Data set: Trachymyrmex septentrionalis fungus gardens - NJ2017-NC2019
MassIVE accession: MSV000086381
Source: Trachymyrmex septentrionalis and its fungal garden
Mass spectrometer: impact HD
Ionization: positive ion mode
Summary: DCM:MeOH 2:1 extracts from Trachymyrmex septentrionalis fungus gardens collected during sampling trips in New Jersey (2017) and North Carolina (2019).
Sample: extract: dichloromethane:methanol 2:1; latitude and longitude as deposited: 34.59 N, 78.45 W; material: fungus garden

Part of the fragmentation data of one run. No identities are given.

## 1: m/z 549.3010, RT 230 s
<Mz>549.301 184.054 547.318 547.285 509.323 546.302 531.288 547.400 249.099 124.976 547.209 529.272 135.055 183.096</Mz>
<rel_int>100.0 99.5 33.9 30.1 16.4 15.0 11.6 10.4 10.2 9.6 9.6 9.3 8.8 8.2</rel_int>

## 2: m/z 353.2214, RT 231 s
<Mz>353.221 351.206 95.057 145.080 121.075 211.132 161.075 173.111 207.098 140.119 123.053 185.113 177.106 119.059</Mz>
<rel_int>100.0 12.2 11.5 10.1 9.9 7.8 7.0 6.5 6.3 6.2 5.9 5.6 5.4 5.3</rel_int>

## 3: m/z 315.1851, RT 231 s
<Mz>189.072 147.059 171.061 145.078 157.079 93.040 315.186 251.166 195.099 105.042 227.126 133.077 119.060 143.062</Mz>
<rel_int>100.0 30.2 28.5 25.8 25.4 24.3 24.2 20.3 20.1 17.9 16.7 16.2 16.0 15.9</rel_int>

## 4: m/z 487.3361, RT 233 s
<Mz>487.337 173.112 469.325 485.321 121.075 161.112 119.059 109.076 189.146 175.129 135.094 199.131 133.077 187.129</Mz>
<rel_int>100.0 23.7 20.8 15.3 15.0 15.0 14.1 12.7 12.4 12.4 12.3 12.3 12.0 11.6</rel_int>

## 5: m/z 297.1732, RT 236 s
<Mz>145.078 195.098 236.140 297.173 237.149 282.149 251.165 169.080 209.117 181.082 131.061 221.117 143.064 196.104</Mz>
<rel_int>100.0 57.7 42.7 38.7 27.3 26.6 24.2 22.4 21.6 20.1 16.9 14.6 13.5 12.9</rel_int>

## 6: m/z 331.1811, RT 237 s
<Mz>203.089 159.059 331.181 313.169 145.042 171.060 204.092 215.090 267.161 161.075 185.076 157.079 285.136 227.127</Mz>
<rel_int>100.0 31.9 21.7 19.8 14.8 14.3 11.8 11.4 9.9 7.1 6.8 6.8 6.4 6.3</rel_int>

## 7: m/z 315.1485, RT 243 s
<Mz>187.056 213.075 199.058 171.060 157.043 149.074 227.128 188.059 197.115 131.061 253.183 269.176 159.058 315.148</Mz>
<rel_int>100.0 25.6 17.7 15.2 11.3 11.1 10.7 9.1 7.3 7.2 7.0 6.8 6.7 6.5</rel_int>

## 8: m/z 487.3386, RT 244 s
<Mz>487.337 441.333 189.145 173.112 217.144 159.095 133.076 233.139 187.129 135.092 205.143 175.129 145.078 370.242</Mz>
<rel_int>100.0 20.2 14.8 13.7 13.6 13.0 12.0 11.9 11.6 11.0 10.5 10.2 10.1 9.7</rel_int>

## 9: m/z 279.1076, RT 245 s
<Mz>201.028 219.040 173.029 220.045 202.032 131.061 171.018 151.089 94.976 109.073 119.058 183.013 81.040</Mz>
<rel_int>100.0 67.0 13.1 12.0 10.2 4.1 3.5 3.1 2.7 2.4 2.4 2.1 2.1</rel_int>

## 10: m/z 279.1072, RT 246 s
<Mz>201.029 219.041 202.032 173.030 220.044 171.016 183.015</Mz>
<rel_int>100.0 65.4 12.6 10.0 7.6 3.4 2.6</rel_int>

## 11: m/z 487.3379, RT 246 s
<Mz>487.339 441.331 161.112 187.129 189.146 135.093 233.138 119.059 175.128 133.077 159.096 485.285 177.145 121.076</Mz>
<rel_int>100.0 23.8 20.0 20.0 19.8 19.3 19.1 17.9 17.7 17.4 16.9 14.6 13.8 13.6</rel_int>

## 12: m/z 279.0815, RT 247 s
<Mz>201.029 279.080 219.040 173.032 202.032 220.045 171.017 94.973</Mz>
<rel_int>100.0 88.6 73.9 13.7 12.0 10.6 2.7 2.1</rel_int>

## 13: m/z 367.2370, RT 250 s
<Mz>367.238 107.057 365.221 287.194 119.060 167.086 269.175 293.128 159.096 135.019 157.080 221.093 121.076 109.038</Mz>
<rel_int>100.0 10.7 9.8 9.1 7.2 7.1 6.4 5.8 5.4 4.8 4.8 4.6 4.3 4.1</rel_int>

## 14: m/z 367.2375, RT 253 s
<Mz>367.237 365.223 107.057 121.075 365.190 137.073 161.073 81.038 149.072 95.055 185.058 93.039 287.193 147.094</Mz>
<rel_int>100.0 14.8 8.7 6.3 5.8 5.3 4.8 4.7 3.8 3.7 3.7 3.6 3.6 3.5</rel_int>

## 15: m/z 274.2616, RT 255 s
<Mz>274.261 256.249 106.059 102.064 88.046 230.234 107.059 107.023 151.090 131.061 109.073 145.079 157.081 257.251</Mz>
<rel_int>100.0 25.5 6.9 6.2 5.4 4.9 3.8 2.4 2.3 2.2 2.1 2.1 2.1 1.9</rel_int>

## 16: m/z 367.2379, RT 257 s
<Mz>367.237 253.181 365.222 197.111 167.085 175.127 173.112 227.124 299.190 181.065 225.146 147.053 157.079 145.075</Mz>
<rel_int>100.0 20.4 19.5 11.1 5.6 5.4 5.2 5.0 4.8 4.7 4.3 4.2 4.1 4.0</rel_int>

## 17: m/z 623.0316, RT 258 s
<Mz>540.004 623.032 477.986 558.015 393.965 475.990 455.982 415.965 413.971 331.946 541.008 289.932 351.954 457.980</Mz>
<rel_int>100.0 99.8 39.4 32.1 25.0 24.3 17.2 15.3 14.7 11.1 10.8 8.0 7.6 6.6</rel_int>

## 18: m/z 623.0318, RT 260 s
<Mz>623.032 540.004 477.986 558.016 393.964 475.990 455.984 415.967 413.971 331.945 541.006 351.951 289.932 457.981</Mz>
<rel_int>100.0 91.3 32.2 28.3 18.4 17.4 15.5 11.6 11.1 9.0 8.0 7.0 6.2 5.9</rel_int>

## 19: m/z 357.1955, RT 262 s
<Mz>357.195 253.181 211.132 299.188 197.114 145.080 355.185 155.062 159.094 131.059 173.114 161.109 95.056 169.078</Mz>
<rel_int>100.0 15.2 6.0 5.9 5.1 4.2 3.8 3.4 3.2 2.8 2.8 2.7 2.6 2.5</rel_int>

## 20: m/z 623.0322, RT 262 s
<Mz>623.032 540.004 477.986 558.016 475.992 455.983 393.965 413.972 415.966 541.009 331.944 351.951 289.932 478.986</Mz>
<rel_int>100.0 89.7 35.0 28.1 17.2 17.1 15.1 13.1 11.8 9.6 8.6 7.5 5.2 4.3</rel_int>

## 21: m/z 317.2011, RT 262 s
<Mz>149.074 121.076 147.095 271.191 253.179 133.077 131.062 145.079 155.064 163.092 159.095 189.109 105.042 119.060</Mz>
<rel_int>100.0 33.6 23.1 18.5 17.5 16.8 16.6 15.9 15.2 14.3 14.0 12.9 12.8 11.7</rel_int>

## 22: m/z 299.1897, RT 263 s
<Mz>145.078 299.189 146.081 197.114 284.166 131.060 169.081 147.094 185.113 171.096 159.095 183.097 130.054 253.181</Mz>
<rel_int>100.0 38.6 10.8 8.7 7.9 7.6 6.7 6.5 4.0 3.6 3.5 3.5 3.5 3.4</rel_int>

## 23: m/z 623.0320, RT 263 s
<Mz>623.032 540.004 477.986 558.015 393.964 475.989 455.982 415.966 413.971 331.944 541.009 289.932 351.953 457.980</Mz>
<rel_int>100.0 77.8 30.8 27.4 18.1 15.7 14.6 11.6 10.1 9.7 8.9 6.2 5.5 4.5</rel_int>

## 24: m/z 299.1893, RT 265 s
<Mz>145.078 299.190 147.094 197.113 131.061 159.095 146.082 133.076 171.098 109.074 169.081 143.062 211.129 155.065</Mz>
<rel_int>100.0 28.9 14.9 13.8 10.6 10.6 9.0 8.8 8.4 8.3 8.3 6.9 6.7 6.4</rel_int>

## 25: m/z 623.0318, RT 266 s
<Mz>623.031 540.004 477.985 558.016 475.990 455.982 393.965 415.965 413.971 331.944 541.008 289.932 351.952 353.946</Mz>
<rel_int>100.0 83.4 32.3 23.4 16.5 15.7 15.7 11.1 10.9 8.9 8.1 6.3 6.0 5.7</rel_int>

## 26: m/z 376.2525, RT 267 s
<Mz>376.252 302.175 292.191 209.111 293.176 275.164 218.111 208.127 303.179 126.029 125.045 294.177 358.239 276.165</Mz>
<rel_int>100.0 32.6 24.7 20.8 15.2 11.5 7.4 5.3 4.6 3.4 3.3 3.1 3.1 2.2</rel_int>

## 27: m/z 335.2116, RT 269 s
<Mz>201.147 335.211 119.059 145.079 159.095 109.073 107.059 199.131 89.030 185.113 121.076 173.111 271.191 287.188</Mz>
<rel_int>100.0 49.4 31.0 27.8 26.8 21.1 20.2 15.3 13.8 13.5 13.5 12.3 11.7 11.6</rel_int>

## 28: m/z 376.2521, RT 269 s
<Mz>376.252 292.190 302.177 209.112 293.175 275.163 218.111 303.181 208.128 219.092 121.076 158.975 358.235 95.058</Mz>
<rel_int>100.0 34.8 26.4 25.2 18.1 14.5 10.5 10.2 6.8 3.9 3.8 3.3 3.3 2.8</rel_int>

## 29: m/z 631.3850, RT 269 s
<Mz>469.327 470.330 423.320 471.335 451.314 189.145 217.142 405.307 424.320 235.154 452.319</Mz>
<rel_int>100.0 35.4 13.1 4.9 4.5 4.5 3.8 3.2 3.1 2.8 2.1</rel_int>

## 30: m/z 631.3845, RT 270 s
<Mz>469.327 470.331 423.322 235.154 471.336 451.316 233.139 424.322 217.143 189.146 335.210 629.345</Mz>
<rel_int>100.0 32.9 10.3 5.7 5.7 4.9 4.2 3.6 3.5 2.9 2.5 2.5</rel_int>

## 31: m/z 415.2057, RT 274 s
<Mz>119.060 135.057 120.063 107.058 91.025 133.040 117.043</Mz>
<rel_int>100.0 17.2 11.3 7.1 4.4 2.6 2.3</rel_int>

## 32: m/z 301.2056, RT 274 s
<Mz>255.197 133.077 240.173 199.130 121.076 147.095 173.112 157.080 145.078 143.063 105.042 159.096 171.097 185.113</Mz>
<rel_int>100.0 43.2 38.6 35.2 33.3 31.3 26.2 24.2 24.1 22.2 21.6 21.3 20.8 20.6</rel_int>

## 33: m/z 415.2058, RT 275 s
<Mz>119.060 135.056 107.059 120.063 91.025 133.040 161.109 95.056</Mz>
<rel_int>100.0 13.8 10.8 9.1 9.0 2.8 2.6 2.2</rel_int>

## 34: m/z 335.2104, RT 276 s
<Mz>335.210 173.113 147.094 271.192 175.128 199.129 171.097 121.075 133.077 109.073 145.079 105.041 187.130 159.095</Mz>
<rel_int>100.0 75.6 50.6 50.5 46.8 39.0 38.9 33.8 33.4 29.8 25.0 24.1 22.6 22.5</rel_int>

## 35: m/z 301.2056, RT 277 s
<Mz>255.197 133.077 147.094 240.172 199.131 173.114 197.114 159.095 145.077 185.114 105.042 131.061 135.092 119.060</Mz>
<rel_int>100.0 37.9 30.0 29.4 26.6 26.0 22.7 22.5 21.7 21.4 20.1 19.4 19.3 18.6</rel_int>

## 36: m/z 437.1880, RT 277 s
<Mz>437.187 147.020 351.177 149.111 147.094 133.076 229.061 143.064 119.059 213.152 215.123 435.257 189.141 199.127</Mz>
<rel_int>100.0 15.8 13.3 9.8 9.3 8.0 7.9 7.2 7.0 7.0 7.0 6.9 6.4 6.4</rel_int>

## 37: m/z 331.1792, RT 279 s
<Mz>255.198 199.129 109.073 291.182 137.072 201.147 213.146 121.076 185.114 159.095 147.093 287.190 133.077 139.087</Mz>
<rel_int>100.0 56.8 46.9 38.4 36.2 35.9 35.3 35.0 32.2 29.6 28.7 28.3 27.9 26.8</rel_int>

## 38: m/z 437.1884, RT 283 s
<Mz>437.189 303.109 203.164 149.109 93.041 189.145 201.143 133.075 191.158 259.082 109.074 107.059 199.132 407.257</Mz>
<rel_int>100.0 15.0 10.2 6.6 6.6 6.4 6.2 5.0 5.0 4.4 4.4 4.2 4.2 4.1</rel_int>

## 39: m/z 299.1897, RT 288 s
<Mz>155.063 253.181 133.077 211.131 197.115 159.095 173.113 169.081 183.097 141.046 117.043 131.061 171.097 143.061</Mz>
<rel_int>100.0 90.7 53.5 53.4 51.7 36.8 26.8 26.1 21.5 20.8 20.4 18.7 15.9 13.5</rel_int>

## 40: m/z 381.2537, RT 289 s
<Mz>381.254 321.174 322.177 339.183 255.202 209.100 157.081 379.241 221.096 211.125 261.089 144.040 145.078</Mz>
<rel_int>100.0 13.9 8.7 7.9 5.2 4.0 3.7 3.3 2.8 2.7 2.7 2.6 2.5</rel_int>

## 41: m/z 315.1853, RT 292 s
<Mz>187.093 315.185 213.111 199.093 171.060 188.096 227.127 147.058 157.043 145.042 209.115 131.061 173.076 269.176</Mz>
<rel_int>100.0 14.9 14.7 14.7 13.1 11.3 9.0 8.5 7.5 7.1 6.9 5.2 5.0 4.5</rel_int>

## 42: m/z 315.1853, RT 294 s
<Mz>187.093 213.111 199.094 171.060 188.096 315.185 147.058 145.042 157.043 227.127 209.116 131.061 269.177 173.076</Mz>
<rel_int>100.0 16.0 14.3 13.4 12.2 8.9 8.6 8.1 6.9 6.7 6.4 6.3 4.2 4.0</rel_int>

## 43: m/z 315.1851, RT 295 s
<Mz>187.093 213.111 199.094 171.060 188.096 315.185 145.042 147.058 227.127 157.043 131.061 209.115 173.076 269.177</Mz>
<rel_int>100.0 17.2 16.1 14.7 11.7 11.1 9.3 8.5 7.9 7.3 6.1 5.5 4.1 4.1</rel_int>

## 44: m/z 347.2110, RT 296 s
<Mz>347.211 221.099 345.196 119.059 135.055 121.075 97.071 184.062 183.097</Mz>
<rel_int>100.0 11.7 10.9 10.6 7.3 7.2 7.1 6.8 6.7</rel_int>

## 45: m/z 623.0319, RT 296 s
<Mz>623.033 540.004 477.985 558.015 475.991 455.983 393.963 413.971 415.966 541.008 331.945 351.952 289.933 457.980</Mz>
<rel_int>100.0 90.9 33.1 29.1 17.1 16.8 15.0 13.0 12.7 9.8 9.1 6.3 6.0 5.9</rel_int>

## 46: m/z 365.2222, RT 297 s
<Mz>221.098 108.998 365.222 236.120 222.102 191.089 347.211 81.038 277.127 331.214 305.161 173.113 305.117 219.118</Mz>
<rel_int>100.0 17.7 11.2 10.0 8.8 7.1 6.5 5.2 5.2 5.0 4.9 4.9 4.9 4.8</rel_int>

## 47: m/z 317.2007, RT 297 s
<Mz>271.193 109.074 149.073 187.093 189.107 253.181 317.200 121.075 145.078 272.198 243.196 147.059 215.127 107.059</Mz>
<rel_int>100.0 81.2 76.6 36.7 25.3 23.4 21.8 15.3 15.2 14.4 12.8 12.7 10.4 9.1</rel_int>

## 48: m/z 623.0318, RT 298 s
<Mz>623.032 540.005 477.986 558.015 475.989 393.965 455.983 413.971 415.966 541.007 331.944 351.949 289.932 457.978</Mz>
<rel_int>100.0 82.9 33.6 26.0 20.3 17.1 15.4 12.0 10.3 9.2 9.1 7.1 5.4 4.7</rel_int>

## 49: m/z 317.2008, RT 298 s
<Mz>149.074 271.193 109.074 317.200 189.109 253.180 163.091 187.094 147.057 215.127 133.076 272.197 133.040 107.021</Mz>
<rel_int>100.0 60.1 46.9 33.4 15.2 15.1 12.3 11.7 11.5 10.4 9.9 9.9 9.3 9.0</rel_int>

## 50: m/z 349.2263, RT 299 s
<Mz>349.225 221.098 347.245 347.213 147.093 191.089 159.095 269.177 333.213 133.076</Mz>
<rel_int>100.0 13.6 8.3 7.6 7.0 5.5 5.4 4.8 4.6 4.3</rel_int>

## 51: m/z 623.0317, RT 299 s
<Mz>623.032 540.004 477.986 558.015 475.989 393.964 455.984 413.970 331.945 415.967 541.006 351.952 457.979 289.931</Mz>
<rel_int>100.0 82.2 31.6 26.9 18.9 18.8 16.4 12.0 10.7 10.6 9.2 7.4 5.2 5.2</rel_int>

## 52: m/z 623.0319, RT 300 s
<Mz>623.032 540.004 477.986 558.015 393.963 475.990 455.984 413.971 415.966 331.945 541.008 289.931 351.952 457.977</Mz>
<rel_int>100.0 87.0 35.3 30.7 21.9 20.8 19.1 13.5 13.4 10.2 8.1 7.6 7.4 5.2</rel_int>

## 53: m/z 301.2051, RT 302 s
<Mz>147.094 123.091 133.077 255.196 109.074 241.179 199.130 301.205 145.078 105.042 171.097 143.062 159.095 193.103</Mz>
<rel_int>100.0 81.5 58.6 55.7 49.3 47.7 42.7 40.0 37.2 33.6 28.3 26.5 24.7 24.0</rel_int>

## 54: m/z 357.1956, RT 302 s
<Mz>357.194 329.163 191.085 253.184 197.114 312.222 337.167 211.129 330.168 145.079 95.056 109.074 204.119 271.193</Mz>
<rel_int>100.0 94.4 33.3 30.9 21.0 19.9 16.2 13.5 12.1 11.9 11.8 10.8 10.7 10.3</rel_int>

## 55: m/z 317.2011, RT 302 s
<Mz>243.196 149.073 271.192 147.094 159.095 253.180 161.110 133.077 317.200 145.077 147.058 107.059 211.130 187.128</Mz>
<rel_int>100.0 97.2 81.1 56.9 55.1 43.6 35.8 35.5 34.5 33.6 33.4 31.0 28.1 27.9</rel_int>

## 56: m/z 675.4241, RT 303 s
<Mz>357.194 341.199 323.188 358.198 342.202 329.163 347.209 379.176 324.190 339.183 349.226 359.203 191.086 301.203</Mz>
<rel_int>100.0 72.9 38.0 27.0 19.5 10.4 8.7 8.0 7.2 6.1 6.1 4.7 4.7 4.5</rel_int>

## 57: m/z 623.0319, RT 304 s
<Mz>623.032 540.005 477.985 558.014 393.964 475.990 455.983 415.965 413.971 331.944 541.006 351.952 289.931 457.977</Mz>
<rel_int>100.0 89.1 31.9 26.7 20.5 17.1 15.5 11.3 10.5 9.9 8.4 6.5 6.1 6.1</rel_int>

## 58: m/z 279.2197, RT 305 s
<Mz>81.038 95.057 67.021 109.073 93.041 107.058 131.060 135.093 121.074 173.111 79.023 105.041 145.080 123.091</Mz>
<rel_int>100.0 86.2 32.6 27.4 25.4 20.0 17.8 16.6 16.1 15.0 13.9 10.7 9.6 9.3</rel_int>

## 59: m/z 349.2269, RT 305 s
<Mz>349.226 347.210 239.112 272.199 221.095 301.205 123.092 145.079 157.078 93.041 122.083 117.044 95.056 131.063</Mz>
<rel_int>100.0 17.9 11.5 5.7 5.3 4.6 3.7 3.0 3.0 2.9 2.8 2.7 2.6 2.5</rel_int>

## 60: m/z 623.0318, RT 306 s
<Mz>623.032 540.004 477.986 558.015 475.990 393.964 455.983 413.973 415.967 331.944 541.007 351.953 289.931 457.980</Mz>
<rel_int>100.0 82.3 31.7 26.3 20.5 18.2 14.3 10.5 10.5 10.0 9.3 6.0 5.3 5.0</rel_int>

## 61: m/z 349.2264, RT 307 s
<Mz>349.226 239.109 237.133 347.208 121.074 147.094</Mz>
<rel_int>100.0 20.5 4.5 4.5 3.9 3.4</rel_int>

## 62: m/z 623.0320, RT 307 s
<Mz>623.032 540.005 477.985 558.016 393.964 455.984 475.991 415.966 331.945 413.972 541.008 351.952 457.979 269.924</Mz>
<rel_int>100.0 86.5 33.9 29.4 20.0 16.7 16.6 12.2 11.9 10.3 8.8 8.4 6.4 4.0</rel_int>

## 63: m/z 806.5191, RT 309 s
<Mz>806.519 471.342 335.209 247.117 317.200 472.350 184.054 778.525 318.203 349.227 483.303 207.079 493.327 339.184</Mz>
<rel_int>100.0 4.5 3.9 2.5 2.2 1.6 1.6 1.2 1.0 1.0 1.0 0.9 0.9 0.8</rel_int>

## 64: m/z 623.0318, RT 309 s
<Mz>623.032 540.004 477.986 558.015 475.989 393.965 455.983 413.972 415.967 541.007 331.944 351.951 289.932 269.924</Mz>
<rel_int>100.0 90.9 33.4 29.5 20.2 18.4 16.8 15.1 12.3 10.3 10.1 7.0 6.0 5.4</rel_int>

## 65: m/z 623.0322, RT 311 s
<Mz>623.032 540.004 477.986 558.015 393.964 475.989 455.983 541.006 331.944 415.965 413.970 351.952 289.932 333.941</Mz>
<rel_int>100.0 81.4 33.0 27.9 18.2 17.4 16.6 10.6 10.2 10.1 10.0 6.9 6.7 4.7</rel_int>

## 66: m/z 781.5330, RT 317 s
<Mz>781.531 321.231 481.289 483.307 184.055 317.196 349.227 484.314 465.293 133.059 482.294 318.204 779.457 455.312</Mz>
<rel_int>100.0 3.0 2.8 2.6 2.2 1.9 1.7 1.4 1.2 1.1 1.0 0.9 0.9 0.8</rel_int>

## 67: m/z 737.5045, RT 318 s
<Mz>737.504 184.054 735.417 437.187 735.371 395.271 207.081 734.503 133.064 349.225 293.102 325.160</Mz>
<rel_int>100.0 1.7 1.0 0.9 0.8 0.8 0.8 0.7 0.6 0.6 0.5 0.5</rel_int>

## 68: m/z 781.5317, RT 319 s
<Mz>781.532 465.294 467.310 184.053 483.298 349.224 481.288 337.228 437.184 779.445 469.328 779.399 321.225 779.543</Mz>
<rel_int>100.0 4.8 3.3 2.6 2.0 1.8 1.8 1.7 1.5 1.4 1.4 1.3 1.3 1.1</rel_int>

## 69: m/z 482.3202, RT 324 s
<Mz>341.296 310.301 342.300 451.277 409.210 341.162 439.311 480.329 95.055 314.175 121.074 295.105 312.242 421.301</Mz>
<rel_int>100.0 25.6 21.9 13.1 12.7 10.0 9.1 8.0 7.6 7.5 7.1 6.8 6.4 5.9</rel_int>

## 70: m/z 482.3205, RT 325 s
<Mz>341.296 439.316 342.297 310.299 163.052 451.276 154.988 421.301 465.290 480.280 440.317 109.075 373.198 341.164</Mz>
<rel_int>100.0 50.9 27.9 24.7 23.4 12.6 10.6 10.6 10.2 9.6 8.6 8.5 8.3 8.1</rel_int>

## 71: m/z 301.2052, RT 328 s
<Mz>133.077 131.061 159.095 173.112 117.044 185.113 143.062 147.094 105.041 109.075 145.078 129.046 199.131 134.082</Mz>
<rel_int>100.0 45.4 33.9 30.8 22.9 16.4 12.4 12.0 10.6 9.6 8.6 8.1 8.1 7.3</rel_int>

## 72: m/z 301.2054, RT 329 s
<Mz>133.077 173.113 131.061 159.096 117.043 109.075 143.063 185.113 147.094 134.080 171.097 213.146 119.058 169.079</Mz>
<rel_int>100.0 35.9 31.4 23.2 18.0 17.1 12.5 12.3 11.0 10.0 5.9 5.8 5.4 5.2</rel_int>

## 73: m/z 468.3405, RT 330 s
<Mz>189.145 175.128 135.093 177.144 393.187 191.161 253.181 109.073 465.299 147.094 133.063 235.156 466.292 451.274</Mz>
<rel_int>100.0 94.1 92.2 63.0 54.7 50.9 47.7 46.1 43.7 43.4 43.1 40.4 38.0 37.2</rel_int>

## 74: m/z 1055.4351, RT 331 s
<Mz>1055.438 539.210 625.250 711.289 453.162 797.337 367.134 155.049 712.289 884.371 970.409 798.334 626.242 184.055</Mz>
<rel_int>100.0 3.3 2.4 2.3 2.1 1.7 1.5 1.2 1.2 1.1 1.0 0.9 0.8 0.7</rel_int>

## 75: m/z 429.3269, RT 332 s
<Mz>147.094 135.093 95.057 109.075 177.106 107.058 163.092 133.077 171.095 159.096 173.112 369.307 157.078 121.076</Mz>
<rel_int>100.0 89.4 71.8 70.2 65.0 64.3 54.0 53.5 49.0 46.0 45.5 45.5 42.0 41.5</rel_int>

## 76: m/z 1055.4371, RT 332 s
<Mz>1055.437 625.250 539.207 453.169 711.284 367.129 797.327 626.247 281.089 540.214 883.365 969.403 798.329 155.049</Mz>
<rel_int>100.0 3.6 3.4 3.0 2.9 2.7 1.9 1.8 1.6 1.5 1.3 1.3 1.1 1.0</rel_int>

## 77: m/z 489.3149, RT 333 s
<Mz>489.315 471.306 487.356 487.297 447.278 472.302 107.057 157.081 486.336 161.114 150.113 117.046 147.095 448.290</Mz>
<rel_int>100.0 33.1 19.6 13.9 13.6 6.2 5.9 5.3 4.8 4.5 4.3 3.7 3.6 3.5</rel_int>

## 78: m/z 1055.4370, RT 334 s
<Mz>1055.437 539.210 625.247 453.168 711.285 281.089 367.129 883.362 797.319 969.389 712.278 626.243 540.217 155.049</Mz>
<rel_int>100.0 4.6 3.8 3.0 2.7 2.1 2.1 1.7 1.4 1.2 1.1 1.0 1.0 0.9</rel_int>

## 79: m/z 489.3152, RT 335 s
<Mz>489.317 471.306 487.347 472.306 107.058 135.094 121.075 487.286 161.112 447.277 398.328 97.071 93.040 271.189</Mz>
<rel_int>100.0 35.0 20.0 17.2 9.5 9.3 8.3 8.2 7.7 6.5 5.6 5.5 5.3 5.1</rel_int>

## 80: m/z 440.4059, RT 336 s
<Mz>340.311 283.251 440.401 341.316 95.057 300.278 284.254 102.064 159.095 438.191 119.059 191.087 135.094 123.095</Mz>
<rel_int>100.0 73.4 56.1 30.8 18.7 17.7 16.3 15.9 12.3 11.8 11.1 9.6 9.2 8.8</rel_int>

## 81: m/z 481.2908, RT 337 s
<Mz>481.290 479.313 479.279 161.109 249.135 95.059 135.097 121.078 340.316 147.096 149.075 177.143 357.198 371.212</Mz>
<rel_int>100.0 19.1 13.9 9.6 7.3 7.2 6.9 6.2 5.9 5.8 5.7 5.7 5.7 5.7</rel_int>

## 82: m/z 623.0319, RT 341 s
<Mz>623.032 540.004 477.985 558.015 393.964 475.991 455.983 413.970 415.966 541.008 331.945 351.951 289.931 457.979</Mz>
<rel_int>100.0 98.6 36.8 32.8 25.8 21.9 16.4 16.0 12.8 11.5 10.3 9.2 8.2 5.7</rel_int>

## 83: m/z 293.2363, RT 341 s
<Mz>95.056 81.039 145.077 109.074 67.020 121.074 79.023 107.058 135.093 131.060 96.060 105.042 93.041 149.112</Mz>
<rel_int>100.0 65.9 31.1 30.4 29.9 29.7 26.5 22.3 20.8 19.4 16.6 16.6 16.1 14.5</rel_int>

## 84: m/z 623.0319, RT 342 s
<Mz>623.032 540.004 477.985 558.014 393.964 475.989 620.442 455.983 619.438 413.970 415.967 331.943 541.008 289.931</Mz>
<rel_int>100.0 90.3 37.0 28.6 21.3 21.0 20.7 18.3 13.9 13.5 11.9 11.4 9.1 7.8</rel_int>

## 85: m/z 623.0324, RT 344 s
<Mz>540.004 623.031 477.985 558.015 475.989 393.963 455.982 620.442 413.971 415.966 331.945 619.441 541.008 351.951</Mz>
<rel_int>100.0 98.6 38.1 30.4 26.1 24.2 21.1 14.3 13.4 12.9 12.6 12.4 9.5 8.9</rel_int>

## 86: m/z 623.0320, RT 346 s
<Mz>623.031 540.004 477.986 558.016 393.964 475.991 455.982 413.972 415.966 331.944 541.007 427.351 351.953 619.439</Mz>
<rel_int>100.0 97.3 28.9 25.9 21.7 19.6 14.9 12.4 12.1 10.2 9.7 9.5 8.2 6.4</rel_int>

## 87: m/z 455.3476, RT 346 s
<Mz>203.162 189.146 147.094 201.145 133.077 135.092 119.060 163.126 204.164 191.162 107.057 95.057 215.163 109.074</Mz>
<rel_int>100.0 48.3 47.9 47.8 44.4 32.6 27.9 25.3 23.2 20.0 19.2 18.0 18.0 16.9</rel_int>

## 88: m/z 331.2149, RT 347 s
<Mz>331.215 109.074 171.099</Mz>
<rel_int>100.0 10.2 4.7</rel_int>

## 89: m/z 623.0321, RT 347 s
<Mz>623.032 540.003 477.985 558.014 475.991 393.965 455.983 413.972 331.944 415.966 541.006 351.951 457.980 289.931</Mz>
<rel_int>100.0 89.0 31.4 27.5 21.4 21.3 18.1 13.3 10.6 10.4 8.6 8.3 5.7 5.3</rel_int>

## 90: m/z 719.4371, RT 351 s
<Mz>719.438 184.054 531.329 423.191 545.342 717.423 319.213 532.330 197.059 716.442 546.346 424.196 551.501 185.055</Mz>
<rel_int>100.0 17.6 11.1 10.7 10.1 8.9 8.1 4.5 4.5 4.1 3.0 2.8 2.7 2.7</rel_int>

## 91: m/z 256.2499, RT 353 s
<Mz>256.250 102.063 88.046 116.080 83.055 114.063 158.133 74.027</Mz>
<rel_int>100.0 11.7 8.5 4.8 2.6 2.2 1.8 1.5</rel_int>
